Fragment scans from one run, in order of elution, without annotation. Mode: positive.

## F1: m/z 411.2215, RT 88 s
(53.0433 18)
(56.0504 20)
(70.0659 60)
(72.0814 33)
(84.0449 20)
(84.0814 52)
(85.1122 23)
(86.0971 43)
(129.1036 44)
(130.0511 32)
(136.0769 29)
(159.0953 27)
(189.0343 29)
(190.9642 27)
(192.0753 28)
(381.2174 31)
(393.2165 56)
(411.2218 1000)

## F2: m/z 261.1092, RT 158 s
(57.0708 544)
(71.0863 276)
(84.9605 1000)
(91.9260 256)
(149.0247 302)

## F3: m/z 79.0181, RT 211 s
(51.7423 14)
(52.2430 13)
(53.4536 13)
(53.7808 13)
(56.9652 1000)
(58.5054 17)
(60.0453 87)
(61.0113 17)
(63.9985 37)
(67.1963 20)
(67.5102 152)
(72.9380 73)
(74.9761 23)
(75.4316 19)
(76.5153 341)
(77.3324 17)
(79.0181 19)
(79.0221 102)

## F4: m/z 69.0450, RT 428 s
(55.0421 8)
(69.0450 1000)

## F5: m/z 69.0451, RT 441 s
(55.0421 9)
(69.0450 1000)

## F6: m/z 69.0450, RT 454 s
(55.0421 6)
(69.0450 1000)

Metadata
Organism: Mus musculus
Instrument: Q-Exactive
Preparation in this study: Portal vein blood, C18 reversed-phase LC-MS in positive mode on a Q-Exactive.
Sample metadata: genotype: LDLR knockout; medium: high-fat diet; latitude and longitude as deposited: 32.84 N, 117.26 W; treatment: air (control); method: C18 reversed-phase, positive mode, Q-Exactive; time: 6 weeks; material: portal vein blood
Title: Mouse Blood Metabolites
